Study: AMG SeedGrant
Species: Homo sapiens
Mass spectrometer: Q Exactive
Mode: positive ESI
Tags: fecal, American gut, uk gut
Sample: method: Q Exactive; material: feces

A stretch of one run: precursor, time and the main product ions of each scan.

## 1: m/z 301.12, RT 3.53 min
INTENSE (30-100%): 241.0968, 255.1124, 283.1073, 301.1180. MODERATE (10-30%): 229.0969. FAINT (0-10%): 86.0969, 213.1023, 226.0730, 227.0817, 227.1177, 240.0885, 257.1288, 268.0837.

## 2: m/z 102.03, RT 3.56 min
INTENSE (30-100%): 79.0185, 88.0236. FAINT (0-10%): 97.0082, 97.0289.

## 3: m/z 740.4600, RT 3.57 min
INTENSE (30-100%): 89.0602, 133.0859, 177.1120, 723.4362, 740.4627. MODERATE (10-30%): 87.0445. FAINT (0-10%): 117.0911, 131.0703, 175.0963, 219.1221, 221.1378, 265.1640, 283.1748, 309.1907, 327.2009, 353.2160.

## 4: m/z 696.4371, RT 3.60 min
INTENSE (30-100%): 89.0602, 133.0859, 177.1119, 679.4104, 696.4368. MODERATE (10-30%): 87.0446. FAINT (0-10%): 79.0548, 81.0341, 83.0498, 131.0703, 175.0963, 221.1381, 239.1489, 283.1747, 309.1903, 327.1990, 353.2163, 397.2436.

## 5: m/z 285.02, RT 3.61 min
INTENSE (30-100%): 156.0112, 285.0203. MODERATE (10-30%): 108.0446. FAINT (0-10%): 92.0499, 130.0166.

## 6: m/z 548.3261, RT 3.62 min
INTENSE (30-100%): 89.0602, 133.0859, 177.1121, 503.3052. MODERATE (10-30%): 87.0446, 205.1064, 531.2963. FAINT (0-10%): 117.0552, 117.0916, 131.0703, 134.0894, 161.0804, 175.0970, 221.1384, 249.1334, 443.1430, 459.2780, 461.1525.

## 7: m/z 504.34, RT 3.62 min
INTENSE (30-100%): 89.0602, 133.0860, 177.1121, 487.3136. MODERATE (10-30%): 87.0445, 131.0704, 175.0962, 415.2529, 459.2803, 504.3448. FAINT (0-10%): 117.0911, 195.1230, 219.1227, 221.1385, 283.1733, 327.2007, 371.2282, 469.3005.

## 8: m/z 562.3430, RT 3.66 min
INTENSE (30-100%): 87.0446. MODERATE (10-30%): 89.0602, 133.0859, 177.1120, 545.3163, 562.3428. FAINT (0-10%): 131.0703, 175.0963, 219.1225, 221.1381.

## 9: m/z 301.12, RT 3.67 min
INTENSE (30-100%): 255.1124, 301.1178. MODERATE (10-30%): 283.1071. FAINT (0-10%): 227.0816, 227.1173, 241.0968, 257.1284.

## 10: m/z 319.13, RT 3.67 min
INTENSE (30-100%): 255.1124, 256.0963, 283.1074, 301.1178, 302.1018. FAINT (0-10%): 89.0601, 228.1013, 241.0968, 242.0804, 257.1284, 284.0915, 319.1318.

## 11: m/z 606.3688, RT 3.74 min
INTENSE (30-100%): 87.0445, 89.0601, 133.0858. MODERATE (10-30%): 177.1120, 589.3422, 606.3691. FAINT (0-10%): 131.0702, 175.0964, 219.1223, 221.1380, 283.1740.

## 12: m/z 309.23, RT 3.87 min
INTENSE (30-100%): 117.0912. MODERATE (10-30%): 175.1327, 309.2266. FAINT (0-10%): 89.0603, 99.0809, 101.0964, 115.0756, 193.1435, 233.1741.

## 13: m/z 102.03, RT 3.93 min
INTENSE (30-100%): 79.0184, 88.0236. FAINT (0-10%): 97.0288.

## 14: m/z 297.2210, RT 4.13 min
INTENSE (30-100%): 279.2103, 297.2207. MODERATE (10-30%): 159.1166, 239.1790. FAINT (0-10%): 131.0854, 133.1012, 145.1010, 147.1166, 157.1010, 171.1168, 183.1168, 185.1322, 187.1114, 197.1325, 213.1634, 215.1425, 223.1479, 253.1947.

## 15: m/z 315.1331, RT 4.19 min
INTENSE (30-100%): 227.1175, 255.1123, 269.1279, 287.1385, 297.1228, 315.1332. MODERATE (10-30%): 253.1331, 297.2200. FAINT (0-10%): 134.0602, 152.0703, 241.1333, 251.1170, 279.2093.

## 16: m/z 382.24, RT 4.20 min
INTENSE (30-100%): 215.1275, 347.2058. MODERATE (10-30%): 365.2161. FAINT (0-10%): 133.0859, 195.1223, 259.1536, 303.1798.

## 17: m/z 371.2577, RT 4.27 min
INTENSE (30-100%): 353.2469, 371.2575. MODERATE (10-30%): 335.2364. FAINT (0-10%): 121.0650, 121.1012, 145.1011, 157.1010, 159.1166, 197.1322, 211.1479, 225.1633, 227.1429, 229.1582, 245.1534, 247.1690, 253.1584, 271.1688, 317.2255.

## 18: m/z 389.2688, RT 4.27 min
INTENSE (30-100%): 353.2469, 371.2574. MODERATE (10-30%): 335.2363. FAINT (0-10%): 95.0858, 121.1013, 145.1009, 157.1010, 159.1165, 197.1322, 211.1478, 225.1632, 229.1583, 243.1378, 245.1531, 253.1578, 271.1689, 299.1998, 317.2258.

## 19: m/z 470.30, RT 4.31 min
INTENSE (30-100%): 215.1276, 435.2583. MODERATE (10-30%): 259.1536, 303.1797, 453.2689. FAINT (0-10%): 89.0601, 133.0859, 177.1128, 347.2060, 391.2310.

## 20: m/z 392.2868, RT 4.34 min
INTENSE (30-100%): 149.0233, 150.0266. MODERATE (10-30%): 167.0338, 168.0372. FAINT (0-10%): 89.0602, 110.0365, 113.1326, 133.0858, 193.0498, 237.0756, 255.1588, 280.1620.

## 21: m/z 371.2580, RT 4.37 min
INTENSE (30-100%): 353.2471, 371.2577. MODERATE (10-30%): 335.2364. FAINT (0-10%): 89.0602, 95.0857, 131.0853, 133.0859, 145.1008, 157.1010, 159.1168, 185.1320, 197.1330, 211.1480, 225.1638, 245.1536, 253.1591, 271.1694, 317.2267.

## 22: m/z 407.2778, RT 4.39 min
INTENSE (30-100%): 353.2467, 371.2580. MODERATE (10-30%): 133.0857, 335.2366, 389.2659, 407.2820. FAINT (0-10%): 89.0604, 95.0861, 109.1014, 147.1165, 203.1072, 245.1528, 247.1705, 302.6738, 307.2426, 317.2278, 325.2530, 371.2152.

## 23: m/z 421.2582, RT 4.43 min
INTENSE (30-100%): 349.2161, 367.2264, 385.2366. MODERATE (10-30%): 159.1167, 171.0807, 233.1537, 241.0896, 241.1582, 259.1686, 277.1804, 331.2061, 403.2452, 421.2558. FAINT (0-10%): 93.0707, 131.0859, 173.0966, 197.1332, 221.1542.

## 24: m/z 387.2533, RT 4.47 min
INTENSE (30-100%): 351.2314, 369.2421, 387.2520. MODERATE (10-30%): 333.2206. FAINT (0-10%): 99.0444, 133.1011, 173.0965, 173.1334, 187.1111, 207.1380, 213.1639, 227.1430, 245.1531, 273.1843, 286.1916, 287.2008, 327.1228, 327.2315.

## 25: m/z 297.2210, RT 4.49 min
INTENSE (30-100%): 297.2208. MODERATE (10-30%): 133.1012, 279.2101. FAINT (0-10%): 81.0704, 119.0857, 131.0856, 135.1167, 145.1008, 147.1165, 157.1008, 159.1166, 197.1326, 213.1636, 215.1424, 223.1479, 225.1629, 239.1788, 253.1946.

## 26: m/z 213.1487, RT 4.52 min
INTENSE (30-100%): 121.1013, 137.0960, 149.1324, 177.1273, 195.1378. MODERATE (10-30%): 83.0862, 93.0702, 107.0859, 109.1014, 111.0807, 119.0857, 135.1168, 153.1272. FAINT (0-10%): 85.0654, 110.0716, 155.1069, 159.1166, 167.1429.

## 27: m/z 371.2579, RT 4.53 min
INTENSE (30-100%): 353.2470, 371.2576. MODERATE (10-30%): 335.2363. FAINT (0-10%): 95.0860, 157.1009, 159.1167, 197.1322, 199.1476, 211.1477, 225.1635, 227.1429, 229.1586, 245.1534, 252.1866, 253.1580, 271.1687, 317.2259, 343.2626.

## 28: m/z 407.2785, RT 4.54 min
INTENSE (30-100%): 353.2469, 371.2576. MODERATE (10-30%): 335.2366, 389.2679, 407.2792. FAINT (0-10%): 95.0850, 109.1015, 145.1012, 157.1009, 159.1167, 211.1483, 245.1532, 271.1697, 307.2422, 311.2008, 317.2255, 325.2521, 343.2630.

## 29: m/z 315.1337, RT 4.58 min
INTENSE (30-100%): 227.1174, 255.1127, 269.1283, 287.1387, 297.1229, 315.1330. MODERATE (10-30%): 210.0905, 212.2004, 253.1326, 270.1130, 272.1149, 297.2207. FAINT (0-10%): 135.1170, 159.1167, 224.1064, 241.1337, 252.1019, 279.2099.

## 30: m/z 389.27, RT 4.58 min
INTENSE (30-100%): 353.2469, 371.2574. MODERATE (10-30%): 335.2364, 389.2685. FAINT (0-10%): 95.0858, 145.1008, 147.1169, 157.1012, 159.1164, 197.1322, 211.1480, 225.1637, 253.1951, 255.2103, 271.1695, 317.2259, 325.2511, 343.2620.

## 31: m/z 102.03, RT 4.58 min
INTENSE (30-100%): 79.0184, 88.0236. FAINT (0-10%): 97.0287.

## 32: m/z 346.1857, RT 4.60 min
INTENSE (30-100%): 149.0959, 209.1169, 269.1376. MODERATE (10-30%): 107.0859, 131.0854. FAINT (0-10%): 85.0287, 105.0701, 121.1012, 167.1060.

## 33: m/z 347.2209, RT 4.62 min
INTENSE (30-100%): 347.2212. MODERATE (10-30%): 311.2003, 329.2108. FAINT (0-10%): 121.1013, 147.1162, 149.0955, 149.1320, 150.0993, 210.1203, 225.1632, 243.1738, 269.1889, 270.1418, 283.1089, 283.2059, 287.1993, 293.1890, 299.2008.

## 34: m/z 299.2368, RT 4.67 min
INTENSE (30-100%): 281.2259, 299.2363. MODERATE (10-30%): 255.2102. FAINT (0-10%): 85.0652, 111.0806, 121.1012, 135.1168, 147.1165, 159.1166, 161.1321, 189.1270, 199.1476, 217.1583, 225.1634, 241.1946, 253.1954, 257.2256, 271.2057.

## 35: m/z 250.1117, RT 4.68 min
INTENSE (30-100%): 182.0493, 250.1116. MODERATE (10-30%): 194.0493.

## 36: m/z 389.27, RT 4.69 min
INTENSE (30-100%): 353.2469, 371.2573, 389.2679. MODERATE (10-30%): 335.2359. FAINT (0-10%): 145.1013, 155.0698, 157.1008, 159.1162, 165.0905, 197.1322, 199.1479, 211.1477, 213.1634, 261.1461, 307.2411, 311.1995, 317.2267, 325.2515.

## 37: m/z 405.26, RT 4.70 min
INTENSE (30-100%): 351.2307, 369.2420, 387.2518, 405.2611. MODERATE (10-30%): 333.2202. FAINT (0-10%): 81.0705, 86.0969, 119.0857, 185.1331, 211.1472, 213.1628, 243.1382, 247.7500, 253.1940, 315.2108, 323.2375, 341.2453.

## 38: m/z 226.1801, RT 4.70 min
INTENSE (30-100%): 180.1745, 226.1798. MODERATE (10-30%): 163.1479. FAINT (0-10%): 81.0704, 83.0860, 93.0702, 95.0858, 97.0651, 97.1016, 107.0859, 121.1012, 124.1122, 126.0548, 138.1277, 173.1321, 181.1584, 198.1851, 208.1685.

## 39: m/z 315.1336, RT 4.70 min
INTENSE (30-100%): 227.1175, 255.1124, 269.1279, 287.1385, 297.1228, 315.1332. MODERATE (10-30%): 253.1328. FAINT (0-10%): 85.0289, 135.1165, 152.0702, 256.1621, 297.2188.

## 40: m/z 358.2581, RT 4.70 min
INTENSE (30-100%): 358.2575. MODERATE (10-30%): 137.1324, 155.1428. FAINT (0-10%): 81.0704, 85.0289, 95.0859, 144.1018, 145.0496, 161.1316, 215.1635, 299.1850.

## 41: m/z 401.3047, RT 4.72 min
INTENSE (30-100%): 401.3043. MODERATE (10-30%): 145.0859, 365.2825, 383.2931. FAINT (0-10%): 81.0703, 95.0858, 107.0858, 135.1164, 159.1171, 161.1328, 201.1636, 213.1630, 227.1793, 241.1947, 253.1948, 255.2104, 323.2718, 347.2733.

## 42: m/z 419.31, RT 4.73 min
INTENSE (30-100%): 401.3044, 419.3150. MODERATE (10-30%): 145.0844, 253.1947, 365.2833, 383.2938. FAINT (0-10%): 81.0693, 145.0996, 147.1167, 159.1168, 213.1633, 227.1791, 241.1948, 255.1742, 255.2106, 273.1850, 281.2266, 347.2728.

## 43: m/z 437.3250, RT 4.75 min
INTENSE (30-100%): 401.3045. MODERATE (10-30%): 145.0857, 253.1947, 383.2936, 419.3153. FAINT (0-10%): 81.0705, 145.1011, 159.1167, 161.1327, 213.1632, 215.1795, 227.1795, 241.1938, 245.1898, 323.2732, 347.2727, 365.2828, 437.3225.

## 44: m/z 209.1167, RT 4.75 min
INTENSE (30-100%): 107.0857, 135.0804. MODERATE (10-30%): 149.0959. FAINT (0-10%): 81.0343, 91.0549, 131.0850, 209.1157.

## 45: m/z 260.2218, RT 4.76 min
INTENSE (30-100%): 260.2217. MODERATE (10-30%): 214.2163. FAINT (0-10%): 88.0762, 120.0658, 130.1708, 149.0235, 204.0879, 222.0964, 238.2292, 242.2113.

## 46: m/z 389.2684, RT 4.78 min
INTENSE (30-100%): 335.2365, 353.2470, 371.2576, 389.2682. MODERATE (10-30%): 245.1532, 317.2260. FAINT (0-10%): 95.0859, 121.1011, 145.1013, 157.1011, 159.1164, 211.1478, 225.1632, 229.1584, 247.1691, 253.1588, 271.1691, 311.2009.

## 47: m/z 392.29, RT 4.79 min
INTENSE (30-100%): 149.0232, 150.0266. MODERATE (10-30%): 167.0337, 168.0370. FAINT (0-10%): 85.0291, 280.1624, 356.2653, 374.2726.

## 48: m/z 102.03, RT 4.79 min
INTENSE (30-100%): 79.0184, 88.0236. FAINT (0-10%): 97.0288.

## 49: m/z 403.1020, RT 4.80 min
INTENSE (30-100%): 193.0493, 237.0753, 385.0910. MODERATE (10-30%): 341.0650, 359.0754. FAINT (0-10%): 149.0232.

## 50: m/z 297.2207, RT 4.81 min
INTENSE (30-100%): 297.2209. MODERATE (10-30%): 159.1169, 239.1788, 279.2103. FAINT (0-10%): 133.1012, 145.1012, 147.1166, 157.1012, 171.1168, 185.1325, 187.1112, 197.1322, 201.1271, 209.1320, 213.1633, 215.1432, 223.1472, 253.1942.

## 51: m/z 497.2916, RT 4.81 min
INTENSE (30-100%): 381.3150, 399.3256, 417.3358. MODERATE (10-30%): 89.0601, 253.1946. FAINT (0-10%): 87.0447, 109.1013, 115.0758, 125.0961, 133.0859, 143.1062, 145.1009, 215.1786, 255.2094, 271.2047, 281.2261, 351.1630, 363.3037.

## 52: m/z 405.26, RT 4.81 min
INTENSE (30-100%): 369.2420, 405.2631. MODERATE (10-30%): 209.1322, 333.2205, 351.2313. FAINT (0-10%): 97.0652, 119.0856, 199.1482, 227.1428, 241.1584, 245.1537, 268.1819, 273.1864, 293.1892, 311.1997, 315.2108, 323.2364, 387.2526.

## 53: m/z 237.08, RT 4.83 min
INTENSE (30-100%): 193.0493. MODERATE (10-30%): 149.0232. FAINT (0-10%): 177.1271.

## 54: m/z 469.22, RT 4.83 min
INTENSE (30-100%): 371.2575. MODERATE (10-30%): 469.2246. FAINT (0-10%): 81.0704, 253.1944, 353.2471, 397.3101, 415.3203, 433.3308.

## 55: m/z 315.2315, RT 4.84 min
INTENSE (30-100%): 279.2101, 297.2208, 315.2324. MODERATE (10-30%): 135.1168, 159.1167, 253.1942. FAINT (0-10%): 85.0288, 85.0652, 93.0699, 111.0806, 145.1010, 147.1169, 157.1013, 209.1329, 223.1482, 239.1785, 255.1741, 255.2104.

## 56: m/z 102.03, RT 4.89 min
INTENSE (30-100%): 79.0184, 88.0236. FAINT (0-10%): 85.0292, 97.0292.

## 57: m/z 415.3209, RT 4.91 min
INTENSE (30-100%): 397.3099, 415.3205. MODERATE (10-30%): 89.0600, 133.0861, 175.1115, 253.1953, 379.2986. FAINT (0-10%): 107.0858, 117.0702, 133.1011, 145.1010, 159.1015, 159.1168, 161.1328, 227.1803, 255.2101, 321.2584, 361.2895.

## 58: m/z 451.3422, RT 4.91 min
INTENSE (30-100%): 397.3096, 415.3203, 433.3298. MODERATE (10-30%): 95.0862, 98.9845, 159.1012, 253.1953, 271.1357, 339.2678, 353.2471, 371.2565, 379.2980. FAINT (0-10%): 107.0858, 193.1217, 199.1479, 314.1676, 321.2582, 361.2871.

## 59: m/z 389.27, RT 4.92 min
INTENSE (30-100%): 353.2470, 371.2576, 389.2685. MODERATE (10-30%): 335.2368. FAINT (0-10%): 109.1017, 133.0859, 157.1010, 159.1169, 211.1479, 245.1541, 271.1689, 307.2433, 317.2264.

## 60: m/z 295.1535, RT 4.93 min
INTENSE (30-100%): 175.1116, 235.1326. MODERATE (10-30%): 133.1012. FAINT (0-10%): 91.0546, 105.0701, 117.0699, 119.0858, 121.0648, 129.0703, 131.0855, 133.0649, 142.0774, 147.0803, 157.1011, 295.1512.

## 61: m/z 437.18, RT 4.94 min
INTENSE (30-100%): 377.1566, 437.1781. MODERATE (10-30%): 235.1325, 317.1355. FAINT (0-10%): 91.0540, 95.0853, 175.1116, 295.1532, 300.1429, 365.2839, 383.2941, 401.3044, 419.3170.

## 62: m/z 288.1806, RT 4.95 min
INTENSE (30-100%): 151.1116, 211.1327. MODERATE (10-30%): 93.0703. FAINT (0-10%): 81.0705, 95.0494, 107.0860, 109.1014, 133.1007, 252.2315, 271.1529.

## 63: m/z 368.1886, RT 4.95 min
INTENSE (30-100%): 122.0272, 187.1484, 368.1877. MODERATE (10-30%): 79.0548, 91.0547, 105.0703, 116.0708, 117.0702, 119.0857, 131.0857, 132.0112, 145.1011, 308.1687, 322.1829. FAINT (0-10%): 93.0701, 109.1014, 121.1013, 185.1321.

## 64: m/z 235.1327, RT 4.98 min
INTENSE (30-100%): 131.0855, 133.1011, 175.1116, 235.1324. MODERATE (10-30%): 105.0704, 117.0702, 119.0856, 142.0777, 157.1014. FAINT (0-10%): 91.0548, 113.9641, 121.0648, 123.0806, 129.0699, 133.0650, 179.1061, 193.1221, 208.8192.

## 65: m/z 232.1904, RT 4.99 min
INTENSE (30-100%): 232.1904. MODERATE (10-30%): 102.0552, 156.1744, 174.1852, 214.1797. FAINT (0-10%): 103.0392, 120.0655, 174.1278, 179.1223, 186.1852.

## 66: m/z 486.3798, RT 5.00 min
INTENSE (30-100%): 397.3097, 415.3202, 433.3308. MODERATE (10-30%): 379.2988, 486.3810. FAINT (0-10%): 89.0604, 133.0858, 253.1940, 255.2100, 451.3410, 469.3525.

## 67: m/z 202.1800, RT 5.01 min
INTENSE (30-100%): 174.1851, 184.1694, 202.1799. FAINT (0-10%): 156.1745.

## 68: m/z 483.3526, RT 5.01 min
INTENSE (30-100%): 117.0912, 175.1327. MODERATE (10-30%): 233.1748. FAINT (0-10%): 87.0447, 89.0601, 99.0809, 115.0752, 133.0859, 251.1846, 291.2175, 309.2252, 411.2878, 429.3001, 465.2953, 483.3558.

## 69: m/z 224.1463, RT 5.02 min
INTENSE (30-100%): 133.0680, 201.1304. MODERATE (10-30%): 95.0163, 151.0784, 200.9721. FAINT (0-10%): 77.0059, 96.9955, 115.0575, 141.9588, 155.9747, 156.9825, 159.9691, 174.9931, 177.9568, 196.1331, 219.1410.

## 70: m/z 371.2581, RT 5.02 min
INTENSE (30-100%): 353.2470, 371.2574. MODERATE (10-30%): 89.0601, 133.0859, 335.2365. FAINT (0-10%): 81.0706, 107.0858, 131.0853, 145.1013, 147.1170, 173.0961, 191.1062, 197.1329, 229.1585, 243.1388, 307.2428, 317.2245, 353.2793.

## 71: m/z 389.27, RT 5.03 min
INTENSE (30-100%): 335.2367, 353.2470, 371.2566, 389.2671. MODERATE (10-30%): 243.1376, 271.1691, 307.2415, 317.2263. FAINT (0-10%): 145.1010, 157.1012, 159.1166, 199.1478, 211.1481, 225.1634, 245.1536, 253.1576, 325.2520, 371.2961.

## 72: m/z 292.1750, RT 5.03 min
INTENSE (30-100%): 95.0859, 215.1276. MODERATE (10-30%): 155.1065.

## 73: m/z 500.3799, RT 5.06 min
INTENSE (30-100%): 117.0912, 175.1328, 233.1743, 483.3527. MODERATE (10-30%): 429.2997, 447.3074, 500.3777. FAINT (0-10%): 89.0602, 101.0965, 115.0757, 133.0864, 251.1848, 291.2165, 309.2263, 337.2531, 367.2680, 464.2845, 465.3219.

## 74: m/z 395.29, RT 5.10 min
INTENSE (30-100%): 395.2940. MODERATE (10-30%): 211.1483, 253.1950, 297.2206. FAINT (0-10%): 81.0704, 157.1013, 159.1169, 183.1167, 185.1322, 197.1318, 199.1479, 213.1633, 225.1639, 227.1797, 239.1794, 285.1843, 315.2308, 377.2838.
